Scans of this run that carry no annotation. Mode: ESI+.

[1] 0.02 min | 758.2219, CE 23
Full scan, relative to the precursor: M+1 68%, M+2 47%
149.0451=11%, 154.0123=4%, 167.0559=12%, 221.0849=12%, 225.0433=8%, 239.0939=20%, 281.0508=36%, 295.1042=7%, 299.0616=100%, 341.0191=10%, 355.0703=44%, 359.0282=32%, 415.0367=33%, 429.0882=61%, 503.1074=46%

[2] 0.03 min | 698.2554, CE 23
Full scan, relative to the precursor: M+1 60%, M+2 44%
104.9521=47%, 152.1231=48%, 169.0883=61%, 239.0960=100%, 295.1029=85%, 369.1212=74%, 438.3745=51%, 628.7716=46%, 688.3116=44%

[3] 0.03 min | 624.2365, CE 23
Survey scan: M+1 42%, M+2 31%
67.0457=69%, 88.9783=84%, 112.8931=77%, 295.1035=100%, 367.9450=69%

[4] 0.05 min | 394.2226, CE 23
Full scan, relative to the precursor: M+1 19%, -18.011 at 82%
60.3773=86%, 60.4653=85%, 62.3013=94%, 65.9601=89%, 67.2528=88%, 86.8590=79%, 88.6194=79%, 89.6404=85%, 120.3745=100%, 133.7113=83%, 202.2500=90%, 204.1362=76%

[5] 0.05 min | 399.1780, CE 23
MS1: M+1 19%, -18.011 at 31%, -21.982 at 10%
83.0330=3%, 90.9764=3%, 102.9225=3%, 130.8437=3%, 165.1439=3%, 202.9994=3%, 271.7074=3%, 399.1777=100%

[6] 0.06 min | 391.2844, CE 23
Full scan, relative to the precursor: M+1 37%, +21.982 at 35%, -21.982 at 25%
71.9794=84%, 81.0404=89%, 106.0948=84%, 108.0886=80%, 109.0962=85%, 132.0572=81%, 168.1313=96%, 378.9670=100%

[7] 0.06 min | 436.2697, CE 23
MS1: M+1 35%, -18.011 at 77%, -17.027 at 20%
95.1030=99%, 236.1048=92%, 348.7759=100%, 365.2414=90%

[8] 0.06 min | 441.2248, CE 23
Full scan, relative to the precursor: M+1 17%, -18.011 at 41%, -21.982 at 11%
61.0050=5%, 72.9023=5%, 100.8656=6%, 129.0944=6%, 188.7709=5%, 211.9605=6%, 221.8555=5%, 231.9333=5%, 441.2245=100%

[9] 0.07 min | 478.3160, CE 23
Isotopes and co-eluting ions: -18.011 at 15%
116.9891=80%, 152.8950=78%, 212.2000=77%, 246.9958=82%, 281.6881=82%, 305.7599=84%, 323.3832=100%, 369.2061=89%, 403.8741=78%, 442.0981=78%

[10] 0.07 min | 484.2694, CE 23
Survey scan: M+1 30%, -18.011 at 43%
55.9944=48%, 333.2826=41%, 474.9396=43%, 484.2736=100%

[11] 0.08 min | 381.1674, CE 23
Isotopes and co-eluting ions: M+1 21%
103.8931=7%, 189.9474=7%, 202.1309=6%, 232.9435=6%, 246.7377=7%, 312.3851=8%, 381.1668=100%

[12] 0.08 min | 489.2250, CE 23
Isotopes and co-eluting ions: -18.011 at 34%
52.9525=7%, 75.9497=6%, 81.9846=8%, 110.8951=8%, 261.8567=8%, 444.9569=8%, 489.2244=100%

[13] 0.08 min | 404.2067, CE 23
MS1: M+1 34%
88.9785=86%, 127.0098=78%, 147.9395=87%, 187.9139=83%, 204.7928=100%

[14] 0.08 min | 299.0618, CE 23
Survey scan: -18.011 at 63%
73.9210=85%, 97.0284=89%, 143.8513=91%, 152.0227=84%, 205.0589=87%, 299.0630=100%

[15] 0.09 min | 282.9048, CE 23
60.9447=91%, 131.0689=94%, 164.0447=100%, 199.8944=93%

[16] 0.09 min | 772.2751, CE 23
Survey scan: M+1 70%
139.1804=82%, 209.7697=91%, 260.0682=76%, 380.0322=100%, 390.9954=97%, 487.4242=100%, 709.9370=94%

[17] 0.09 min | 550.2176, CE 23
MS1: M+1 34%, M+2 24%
66.5494=90%, 68.1045=77%, 68.4143=78%, 73.8216=86%, 99.5514=100%, 100.4753=84%, 117.2139=81%, 162.0092=83%, 182.3856=94%, 280.5600=83%

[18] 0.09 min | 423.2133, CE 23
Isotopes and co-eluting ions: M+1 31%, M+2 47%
70.8786=7%, 196.1628=8%, 206.2007=7%, 286.1369=7%, 294.1098=8%, 335.8869=7%, 336.1833=7%, 360.1436=7%, 423.2136=100%

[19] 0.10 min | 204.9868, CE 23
53.0041=10%, 88.9783=11%, 197.9728=9%, 204.9871=100%

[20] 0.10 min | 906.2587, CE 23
221.0840=62%, 355.0705=100%, 429.0891=65%, 483.8127=52%, 649.4694=46%, 822.0633=48%, 887.8265=46%

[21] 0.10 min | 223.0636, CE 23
55.0457=13%, 209.7673=14%, 223.0636=100%

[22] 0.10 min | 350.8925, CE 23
90.9766=66%, 131.1217=42%, 215.7989=50%, 229.2345=42%, 231.0612=43%, 244.0983=44%, 282.9050=100%, 316.9464=58%

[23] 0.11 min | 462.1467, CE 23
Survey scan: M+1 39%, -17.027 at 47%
77.5124=94%, 78.3167=95%, 88.2285=100%, 95.6960=92%, 102.2156=93%, 107.1854=87%, 111.2791=77%, 128.6507=80%, 142.7658=86%, 351.6274=79%

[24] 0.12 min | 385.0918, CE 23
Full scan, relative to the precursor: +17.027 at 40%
95.9707=8%, 385.0917=100%

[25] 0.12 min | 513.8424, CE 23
57.9704=59%, 63.9335=51%, 202.0655=100%, 243.2790=57%, 291.3602=54%, 328.0292=59%, 368.0896=56%

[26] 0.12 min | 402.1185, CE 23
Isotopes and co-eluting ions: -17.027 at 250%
194.1231=100%, 237.9755=84%, 248.9554=95%, 393.1721=94%

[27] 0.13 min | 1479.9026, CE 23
310.7748=97%, 315.2214=100%, 383.1599=93%, 488.6513=96%, 503.4330=87%, 587.6840=100%, 624.0770=100%, 750.7790=99%

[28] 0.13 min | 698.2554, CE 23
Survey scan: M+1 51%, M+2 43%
75.9124=77%, 79.8382=84%, 108.3048=82%, 121.6027=89%, 130.9262=100%, 179.6485=91%, 180.7455=87%, 196.4641=73%, 316.6029=74%

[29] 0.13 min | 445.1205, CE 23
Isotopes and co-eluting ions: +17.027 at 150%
69.9296=39%, 165.7983=35%, 170.1246=38%, 265.7076=35%, 349.7076=34%, 355.3985=38%, 359.0288=100%, 360.7553=35%

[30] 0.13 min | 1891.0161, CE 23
171.7519=90%, 277.6767=83%, 458.3707=100%, 526.1869=92%, 538.2910=97%, 611.9213=90%

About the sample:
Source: Homo sapiens
Mass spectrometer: Thermo Orbitrap Exploris 240
Study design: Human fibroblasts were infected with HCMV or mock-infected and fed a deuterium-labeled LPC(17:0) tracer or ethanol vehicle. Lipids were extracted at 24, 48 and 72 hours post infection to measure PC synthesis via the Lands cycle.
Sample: strain: HFF-hTERT fibroblasts; time: 72 hours post infection; material: cultured fibroblast cells; treatment: HCMV infection (TB40/E-GFP)
Dataset: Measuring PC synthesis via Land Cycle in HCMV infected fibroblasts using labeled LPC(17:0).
